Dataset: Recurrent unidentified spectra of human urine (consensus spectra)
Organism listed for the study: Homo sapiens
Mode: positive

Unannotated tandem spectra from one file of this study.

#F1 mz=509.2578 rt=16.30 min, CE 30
strong (>30%): 509.257
weak (<5%): 333.078 178.228

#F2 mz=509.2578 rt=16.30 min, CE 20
strong (>30%): 509.257
weak (<5%): 333.205 333.131 315.091

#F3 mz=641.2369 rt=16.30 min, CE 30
strong (>30%): 641.236
weak (<5%): 341.149

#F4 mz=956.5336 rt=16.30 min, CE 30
strong (>30%): 175.118 70.064 313.150 232.092 331.160
medium (5-30%): 259.139 72.080 214.081 86.095 303.165

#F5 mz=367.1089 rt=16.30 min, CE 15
strong (>30%): 367.109
weak (<5%): 191.106 321.122

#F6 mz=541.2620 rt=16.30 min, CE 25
strong (>30%): 541.262
weak (<5%): 540.270

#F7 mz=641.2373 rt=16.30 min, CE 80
strong (>30%): 118.972 235.055 103.985 147.003 207.024 191.029 162.998 279.082 251.050
medium (5-30%): 62.982

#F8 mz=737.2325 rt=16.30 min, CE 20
strong (>30%): 561.202 517.212 283.133
medium (5-30%): 474.206 265.122 407.055 500.186 379.060 327.123 301.144

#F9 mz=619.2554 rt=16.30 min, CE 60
strong (>30%): 561.249 239.087 195.061 151.034
medium (5-30%): 287.147 283.112 243.120 131.008 107.008 118.971

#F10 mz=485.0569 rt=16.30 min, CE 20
strong (>30%): 327.028 369.054 327.044 369.035 351.043
medium (5-30%): 194.097 310.025 381.038 328.036 327.124

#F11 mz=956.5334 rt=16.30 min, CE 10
strong (>30%): 956.533

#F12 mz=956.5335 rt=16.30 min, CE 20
strong (>30%): 956.533
medium (5-30%): 677.399
weak (<5%): 677.901 175.114 678.402 310.197

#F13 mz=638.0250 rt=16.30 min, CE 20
strong (>30%): 638.025 313.149 331.159 632.355 543.324 232.090 632.021 632.688 486.302 86.093

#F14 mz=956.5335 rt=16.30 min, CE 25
strong (>30%): 956.533
medium (5-30%): 677.400 677.901 175.114
weak (<5%): 678.403 543.322 331.157 313.147 259.136 526.296

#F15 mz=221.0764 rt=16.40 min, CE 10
strong (>30%): 221.077
medium (5-30%): 105.033 193.068 86.060
weak (<5%): 177.966 180.064 118.065 119.068

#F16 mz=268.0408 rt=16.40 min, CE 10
strong (>30%): 268.040 240.046 245.070 244.886
medium (5-30%): 263.080 245.047 226.019 226.875 227.059 262.894

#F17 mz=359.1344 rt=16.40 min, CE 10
strong (>30%): 183.102
medium (5-30%): 183.113
weak (<5%): 313.119 318.064 336.077 59.034 320.394 68.059 197.058 100.124

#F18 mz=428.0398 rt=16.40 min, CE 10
strong (>30%): 428.040 410.029 235.169
medium (5-30%): 253.142 251.126 338.045 312.029 411.033 270.018 313.036

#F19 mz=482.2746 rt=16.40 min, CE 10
strong (>30%): 482.275
medium (5-30%): 288.204
weak (<5%): 178.227 275.019 274.021 240.035 355.026 130.049 477.342 232.885

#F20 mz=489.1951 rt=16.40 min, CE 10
strong (>30%): 489.194
medium (5-30%): 313.163 213.124 317.394 286.200 385.029 108.032 126.028 56.913 163.906

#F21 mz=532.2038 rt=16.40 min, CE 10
strong (>30%): 532.204
medium (5-30%): 122.027 411.183
weak (<5%): 515.175 178.212 76.905 393.680 428.480 229.218 438.446

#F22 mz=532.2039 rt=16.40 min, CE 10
strong (>30%): 532.203 122.027
medium (5-30%): 411.180 377.683
weak (<5%): 462.567 165.074 146.883 96.882 230.182 502.997

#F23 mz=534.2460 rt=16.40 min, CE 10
strong (>30%): 534.246
weak (<5%): 196.158 437.111 126.896 81.874 180.028 376.040 377.687 274.182 123.888

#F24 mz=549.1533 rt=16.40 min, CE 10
strong (>30%): 373.121
medium (5-30%): 549.154
weak (<5%): 364.370 129.876 228.954 299.310 411.193 202.013 78.109 236.031

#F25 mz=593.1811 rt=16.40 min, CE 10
strong (>30%): 593.181
medium (5-30%): 532.128
weak (<5%): 178.032 432.266 317.088 237.063 342.859 194.857 502.073 241.207

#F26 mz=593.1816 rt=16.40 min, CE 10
strong (>30%): 593.181
medium (5-30%): 532.129
weak (<5%): 382.158 428.037 410.161 178.032 178.226 211.828 258.138 513.621

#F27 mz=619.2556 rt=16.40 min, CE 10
strong (>30%): 619.255
weak (<5%): 178.229 599.251 576.294 295.727 509.966 588.070 243.199 476.510 170.062

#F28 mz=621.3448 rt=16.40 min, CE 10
strong (>30%): 561.312
weak (<5%): 543.304 103.039 235.118 367.198 323.170 133.086 411.223 217.951 143.017

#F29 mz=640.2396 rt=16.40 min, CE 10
strong (>30%): 640.240 464.208
medium (5-30%): 168.102 56.920 59.995 199.234 388.962 354.754 410.956 429.492

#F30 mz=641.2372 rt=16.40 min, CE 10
strong (>30%): 641.240
medium (5-30%): 221.241 609.854 318.972 423.219 566.357 276.820 611.472 253.262 105.089

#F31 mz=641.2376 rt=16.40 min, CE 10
strong (>30%): 641.237
weak (<5%): 178.224 400.129 551.548 550.812 409.687 216.963 470.948 87.943 319.358

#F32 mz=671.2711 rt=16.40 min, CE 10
strong (>30%): 671.270 495.238 503.156
medium (5-30%): 443.135 401.113 271.165 485.145 356.311 451.024 173.207

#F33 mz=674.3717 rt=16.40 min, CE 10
strong (>30%): 114.066 674.371
medium (5-30%): 561.311
weak (<5%): 133.086 260.324 539.368 108.958 475.502 399.897 197.862

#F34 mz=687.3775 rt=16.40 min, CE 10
strong (>30%): 687.377
medium (5-30%): 303.830 56.923 80.957 318.793 521.621 462.309 294.180 526.948 83.889

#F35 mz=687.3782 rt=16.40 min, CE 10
strong (>30%): 687.378
medium (5-30%): 320.076 293.012 421.275 111.870 311.040 166.970 268.157 435.291 286.093

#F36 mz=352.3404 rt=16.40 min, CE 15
strong (>30%): 329.324 352.340
medium (5-30%): 93.037 329.069 329.128 311.117 176.071 311.314 114.066
weak (<5%): 75.026

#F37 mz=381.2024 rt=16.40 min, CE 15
strong (>30%): 381.203
medium (5-30%): 205.085 188.128 357.829
weak (<5%): 188.148 164.865 337.900 65.085 354.882 210.822

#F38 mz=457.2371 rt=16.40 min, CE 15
strong (>30%): 457.237
weak (<5%): 411.036 318.215 344.667 69.949 200.084 386.285 158.072 382.251 73.883

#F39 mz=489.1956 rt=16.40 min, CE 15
strong (>30%): 489.195 313.163
medium (5-30%): 471.172
weak (<5%): 213.123 254.863 443.161 401.680 64.938 237.224 79.034

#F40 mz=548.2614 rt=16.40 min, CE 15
strong (>30%): 548.261
weak (<5%): 99.044 89.060 513.293 425.464 133.086 454.785 383.850 348.160 497.817

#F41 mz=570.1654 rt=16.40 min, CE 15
strong (>30%): 332.095
medium (5-30%): 300.069 211.076
weak (<5%): 178.230 412.074 73.986 333.099 548.862 428.235 433.367

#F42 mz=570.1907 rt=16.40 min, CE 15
strong (>30%): 394.158 570.191
medium (5-30%): 230.033 200.818
weak (<5%): 509.068 427.176 422.178 554.408 353.992 387.685

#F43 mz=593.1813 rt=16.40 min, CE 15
strong (>30%): 593.181 532.128 178.033
medium (5-30%): 417.148
weak (<5%): 382.158 554.764 496.181 135.142 116.984 304.844

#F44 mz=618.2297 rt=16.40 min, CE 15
strong (>30%): 618.231
weak (<5%): 489.845 182.170 447.840 307.787 54.019 177.053 233.941

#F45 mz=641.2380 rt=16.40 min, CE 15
strong (>30%): 641.237
weak (<5%): 263.120 163.952 471.512 195.237 354.702 114.994 107.869 181.115 477.482

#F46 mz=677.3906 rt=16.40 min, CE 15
strong (>30%): 117.085
medium (5-30%): 677.393
weak (<5%): 405.140 530.902 228.090 438.482 114.066 644.424 284.792 610.361

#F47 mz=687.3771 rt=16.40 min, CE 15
strong (>30%): 687.376
weak (<5%): 251.008 89.976 135.926 361.654 614.203 591.157 320.835 143.044 91.906

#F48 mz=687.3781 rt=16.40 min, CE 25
strong (>30%): 687.376
medium (5-30%): 178.215 114.066 297.321 637.153 595.716 565.172 430.763 60.007 141.973

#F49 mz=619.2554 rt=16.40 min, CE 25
strong (>30%): 619.255
weak (<5%): 103.039 321.114 178.226 495.230 243.200 387.223 251.010 368.214 465.010

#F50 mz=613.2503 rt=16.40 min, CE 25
strong (>30%): 613.244
medium (5-30%): 274.144 275.148
weak (<5%): 338.074 315.128 441.160 186.827 63.914 308.905 245.900

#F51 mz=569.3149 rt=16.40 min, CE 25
strong (>30%): 569.316
medium (5-30%): 178.228 300.069 332.095 211.076 400.489 490.475 146.158 373.813 380.761

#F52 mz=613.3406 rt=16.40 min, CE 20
strong (>30%): 613.341

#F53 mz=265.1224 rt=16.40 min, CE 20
strong (>30%): 201.077 265.122 217.072 198.080
medium (5-30%): 216.091 160.028 142.018 224.096 116.002 134.013

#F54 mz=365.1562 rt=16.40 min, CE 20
strong (>30%): 365.158
medium (5-30%): 311.071 285.044
weak (<5%): 281.095 329.081 299.106 293.060 293.037 322.038 309.055

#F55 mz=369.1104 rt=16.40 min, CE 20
strong (>30%): 284.094 302.104
medium (5-30%): 283.134 265.123
weak (<5%): 199.040 301.144 217.051 283.096 325.119 327.125

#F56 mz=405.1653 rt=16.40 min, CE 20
strong (>30%): 229.132 405.165
medium (5-30%): 229.083 229.047 341.120 230.136 199.020
weak (<5%): 141.017 167.084 165.087

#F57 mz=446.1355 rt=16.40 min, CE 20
strong (>30%): 268.087 270.103
medium (5-30%): 446.138 378.103 288.113 311.109 320.114 358.124 254.072 224.053

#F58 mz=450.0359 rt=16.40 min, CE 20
strong (>30%): 346.025 316.014
medium (5-30%): 390.014 248.025 189.967 450.036 288.020 171.081 404.031 314.036

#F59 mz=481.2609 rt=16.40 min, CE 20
strong (>30%): 481.263
medium (5-30%): 305.187
weak (<5%): 245.166 114.970 336.760 116.016 53.923 180.103 403.402 472.959

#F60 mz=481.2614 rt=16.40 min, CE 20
strong (>30%): 481.263
medium (5-30%): 305.187
weak (<5%): 440.056 245.165 283.095 154.811 350.244 187.043 259.005 105.983
